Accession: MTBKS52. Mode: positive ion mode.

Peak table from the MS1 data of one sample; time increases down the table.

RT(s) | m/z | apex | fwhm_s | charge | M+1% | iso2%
886 | 530.361 | 5.4e1 | 4 | - | - | -
886 | 673.378 | 5.4e1 | 10 | - | - | -
886 | 743.377 | 5.4e1 | 6 | - | - | -
886 | 727.416 | 4.5e1 | 6 | - | - | -
886 | 498.471 | 1.8e1 | 4 | - | - | -
887 | 304.963 | 3.1e1 | 4 | - | - | -
887 | 145.959 | 2.5e1 | 3 | - | - | -
887 | 538.500 | 2.5e1 | 7 | - | - | -
887 | 522.467 | 2.4e1 | 8 | - | - | -
887 | 990.411 | 1.9e1 | 5 | - | - | -
887 | 779.462 | 1.6e1 | 7 | - | - | -
887 | 969.493 | 3.8e1 | 10 | - | - | -
887 | 182.958 | 3.4e1 | 17 | - | - | -
887 | 991.446 | 2.8e1 | 5 | - | - | -
887 | 486.263 | 2.3e1 | 7 | - | - | -
888 | 578.532 | 2.8e1 | 4 | - | - | -
888 | 383.172 | 2.4e1 | 3 | - | - | -
888 | 632.561 | 2.4e1 | 4 | - | - | -
888 | 115.970 | 2.3e1 | 7 | - | - | -
888 | 546.465 | 2.1e1 | 5 | - | - | -
888 | 223.977 | 1.9e1 | 3 | - | - | -
888 | 767.397 | 2.2e1 | 5 | - | - | -
889 | 539.164 | 8.0e1 | 7 | - | - | -
889 | 543.161 | 6.9e1 | 7 | - | - | -
889 | 873.434 | 6.5e1 | 4 | - | - | -
889 | 468.253 | 3.9e1 | 13 | - | - | -
889 | 969.482 | 3.0e1 | 8 | - | - | -
889 | 536.477 | 2.8e1 | 12 | - | - | -
889 | 599.357 | 2.4e1 | 7 | - | - | -
889 | 562.501 | 2.4e1 | 3 | - | - | -
889 | 590.511 | 1.7e1 | 3 | - | - | -
889 | 449.235 | 7.6e1 | 9 | - | - | -
889 | 485.255 | 7.5e1 | 8 | - | - | -
889 | 713.169 | 1.5e1 | 3 | - | - | -
890 | 594.553 | 2.9e1 | 7 | - | - | -
890 | 599.367 | 2.3e1 | 5 | - | - | -
890 | 138.978 | 1.6e1 | 5 | - | - | -
890 | 482.438 | 2.5e1 | 7 | - | - | -
890 | 970.500 | 2.4e1 | 4 | - | - | -
890 | 560.477 | 1.8e1 | 5 | - | - | -
890 | 537.481 | 1.7e1 | 7 | - | - | -
890 | 638.608 | 1.7e1 | 5 | - | - | -
890 | 313.891 | 1.7e1 | 3 | - | - | -
891 | 302.963 | 7.5e1 | 27 | - | - | -
891 | 608.559 | 3.2e1 | 3 | - | - | -
891 | 641.074 | 3.1e1 | 4 | - | - | -
891 | 601.385 | 3.0e1 | 4 | - | - | -
891 | 101.074 | 2.9e1 | 5 | - | - | -
891 | 165.986 | 2.2e1 | 6 | - | - | -
891 | 602.522 | 2.1e1 | 6 | - | - | -
891 | 992.473 | 1.9e1 | 8 | - | - | -
891 | 715.147 | 1.5e1 | 5 | - | - | -
891 | 243.876 | 6.1e1 | 6 | - | - | -
891 | 223.984 | 4.0e1 | 7 | - | - | -
891 | 284.897 | 2.6e1 | 9 | - | - | -
891 | 606.562 | 2.6e1 | 6 | - | - | -
891 | 639.085 | 2.5e1 | 3 | - | - | -
891 | 245.876 | 2.2e1 | 5 | - | - | -
891 | 101.016 | 1.6e1 | 4 | - | - | -
891 | 156.995 | 1.5e1 | 5 | - | - | -
892 | 522.465 | 3.9e1 | 6 | - | - | -
892 | 580.538 | 2.7e1 | 7 | - | - | -
892 | 543.168 | 6.4e1 | 16 | - | - | -
892 | 182.962 | 4.1e1 | 6 | - | - | -
892 | 562.490 | 3.0e1 | 3 | - | - | -
892 | 684.095 | 2.5e1 | 3 | - | - | -
892 | 588.508 | 1.5e1 | 5 | - | - | -
893 | 600.368 | 5.7e1 | 8 | - | - | -
893 | 145.955 | 3.7e1 | 5 | - | - | -
893 | 142.993 | 3.6e1 | 3 | - | - | -
893 | 991.464 | 3.0e1 | 3 | - | - | -
893 | 646.573 | 2.9e1 | 7 | - | - | -
893 | 687.097 | 2.8e1 | 3 | - | - | -
893 | 576.508 | 2.7e1 | 8 | - | - | -
893 | 618.385 | 2.6e1 | 4 | - | - | -
893 | 600.378 | 7.2e1 | 7 | - | - | -
893 | 601.373 | 4.3e1 | 8 | - | - | -
893 | 617.369 | 3.9e1 | 8 | - | - | -
893 | 633.369 | 3.4e1 | 11 | - | - | -
893 | 534.458 | 2.6e1 | 2 | - | - | -
893 | 648.585 | 2.0e1 | 6 | - | - | -
893 | 650.602 | 1.6e1 | 8 | - | - | -
894 | 311.243 | 2.9e1 | 5 | - | - | -
894 | 548.483 | 2.9e1 | 3 | - | - | -
894 | 449.242 | 6.9e1 | 4 | - | - | -
894 | 599.374 | 4.6e1 | 5 | - | - | -
894 | 580.168 | 3.2e1 | 6 | - | - | -
894 | 239.229 | 2.1e1 | 10 | - | - | -
894 | 113.970 | 1.9e1 | 4 | - | - | -
894 | 593.546 | 1.5e1 | 6 | - | - | -
894 | 614.505 | 1.5e1 | 7 | - | - | -
895 | 552.510 | 2.8e1 | 3 | - | - | -
895 | 713.148 | 2.5e1 | 3 | - | - | -
895 | 567.517 | 1.8e1 | 4 | - | - | -
895 | 256.912 | 1.7e1 | 3 | - | - | -
895 | 685.085 | 1.4e1 | 4 | - | - | -
895 | 623.594 | 1.4e1 | 5 | - | - | -
896 | 145.958 | 3.8e1 | 6 | - | - | -
896 | 622.573 | 3.2e1 | 14 | - | - | -
896 | 534.469 | 2.8e1 | 3 | - | - | -
896 | 604.532 | 2.7e1 | 9 | - | - | -
896 | 482.437 | 2.2e1 | 4 | - | - | -
896 | 545.151 | 2.1e1 | 4 | - | - | -
896 | 691.402 | 1.9e1 | 6 | - | - | -
896 | 578.527 | 2.8e1 | 5 | - | - | -
896 | 450.236 | 2.0e1 | 6 | - | - | -
896 | 661.587 | 1.4e1 | 5 | - | - | -
897 | 143.959 | 7.0e1 | 3 | - | - | -
897 | 564.513 | 3.2e1 | 7 | - | - | -
897 | 509.242 | 2.9e1 | 5 | - | - | -
897 | 550.483 | 2.7e1 | 8 | - | - | -
897 | 544.158 | 2.2e1 | 5 | - | - | -
897 | 313.888 | 1.9e1 | 4 | - | - | -
897 | 539.157 | 5.7e1 | 7 | - | - | -
897 | 284.904 | 3.6e1 | 5 | - | - | -
897 | 582.191 | 3.0e1 | 13 | - | - | -
897 | 767.384 | 2.1e1 | 4 | - | - | -
898 | 537.472 | 1.8e1 | 2 | - | - | -
898 | 314.265 | 8.2e1 | 11 | - | - | -
898 | 304.961 | 3.8e1 | 4 | - | - | -
898 | 245.871 | 3.8e1 | 6 | - | - | -
898 | 608.555 | 2.9e1 | 2 | - | - | -
898 | 496.450 | 2.6e1 | 3 | - | - | -
898 | 598.400 | 2.3e1 | 4 | - | - | -
898 | 603.371 | 1.9e1 | 5 | - | - | -
898 | 658.579 | 1.8e1 | 4 | - | - | -
898 | 664.634 | 1.7e1 | 4 | - | - | -
899 | 141.981 | 8.1e1 | 4 | - | - | -
899 | 485.255 | 7.7e1 | 8 | - | - | -
899 | 687.082 | 2.5e1 | 6 | - | - | -
899 | 553.495 | 1.4e1 | 6 | - | - | -
899 | 467.240 | 6.3e1 | 13 | - | - | -
899 | 566.517 | 3.3e1 | 16 | - | - | -
899 | 578.531 | 3.0e1 | 5 | - | - | -
899 | 546.461 | 2.7e1 | 7 | - | - | -
899 | 453.761 | 2.4e1 | 7 | - | - | -
900 | 282.269 | 6.0e1 | 5 | - | - | -
900 | 529.216 | 4.7e1 | 4 | - | - | -
900 | 831.442 | 3.2e1 | 4 | - | - | -
900 | 642.425 | 2.6e1 | 6 | - | - | -
900 | 511.474 | 1.8e1 | 3 | - | - | -
900 | 774.476 | 1.7e1 | 6 | - | - | -
900 | 335.148 | 5.7e1 | 4 | - | - | -
900 | 144.983 | 3.4e1 | 13 | - | - | -
900 | 617.359 | 3.1e1 | 4 | - | - | -
900 | 101.013 | 3.0e1 | 9 | - | - | -
900 | 269.063 | 2.8e1 | 4 | - | - | -
900 | 660.588 | 1.9e1 | 9 | - | - | -
900 | 656.550 | 1.6e1 | 6 | - | - | -
901 | 543.159 | 7.2e1 | 5 | - | - | -
901 | 336.315 | 7.0e1 | 7 | - | - | -
901 | 550.494 | 4.1e1 | 11 | - | - | -
901 | 606.541 | 3.7e1 | 7 | - | - | -
901 | 576.513 | 3.2e1 | 6 | - | - | -
901 | 379.265 | 2.7e1 | 4 | - | - | -
901 | 338.320 | 2.6e1 | 5 | - | - | -
901 | 560.466 | 2.3e1 | 4 | - | - | -
901 | 145.956 | 4.5e1 | 5 | - | - | -
901 | 522.465 | 4.2e1 | 3 | - | - | -
901 | 510.464 | 3.9e1 | 17 | - | - | -
901 | 733.383 | 2.9e1 | 5 | - | - | -
901 | 622.584 | 2.8e1 | 5 | - | - | -
901 | 715.134 | 1.9e1 | 4 | - | - | -
901 | 584.185 | 1.8e1 | 4 | - | - | -
901 | 499.280 | 1.7e1 | 5 | - | - | -
902 | 291.601 | 2.3e1 | 8 | - | - | -
902 | 549.469 | 1.8e1 | 5 | - | - | -
902 | 156.990 | 1.8e1 | 8 | - | - | -
902 | 465.228 | 5.0e1 | 3 | - | - | -
902 | 496.444 | 3.4e1 | 4 | - | - | -
902 | 608.561 | 3.1e1 | 4 | - | - | -
902 | 574.498 | 2.5e1 | 9 | - | - | -
902 | 509.464 | 1.5e1 | 4 | - | - | -
903 | 115.969 | 6.2e1 | 19 | - | - | -
903 | 101.076 | 6.0e1 | 10 | - | - | -
903 | 524.477 | 3.5e1 | 10 | - | - | -
903 | 580.169 | 2.9e1 | 3 | - | - | -
903 | 623.565 | 1.6e1 | 3 | - | - | -
903 | 568.531 | 3.7e1 | 4 | - | - | -
903 | 494.436 | 3.2e1 | 8 | - | - | -
903 | 520.459 | 3.0e1 | 4 | - | - | -
903 | 650.599 | 2.3e1 | 6 | - | - | -
903 | 506.219 | 1.9e1 | 4 | - | - | -
904 | 526.490 | 2.9e1 | 6 | - | - | -
904 | 146.985 | 2.6e1 | 7 | - | - | -
904 | 765.420 | 1.7e1 | 4 | - | - | -
904 | 530.434 | 1.6e1 | 3 | - | - | -
904 | 590.521 | 3.3e1 | 12 | - | - | -
904 | 646.579 | 2.8e1 | 5 | - | - | -
904 | 117.964 | 2.7e1 | 16 | - | - | -
904 | 482.451 | 2.6e1 | 8 | - | - | -
904 | 660.578 | 2.2e1 | 4 | - | - | -
904 | 644.555 | 2.2e1 | 6 | - | - | -
904 | 970.516 | 2.1e1 | 7 | - | - | -
905 | 582.546 | 3.3e1 | 5 | - | - | -
905 | 284.901 | 3.2e1 | 4 | - | - | -
905 | 532.445 | 3.0e1 | 10 | - | - | -
905 | 537.473 | 2.4e1 | 5 | - | - | -
905 | 579.516 | 2.4e1 | 4 | - | - | -
905 | 621.216 | 2.3e1 | 5 | - | - | -
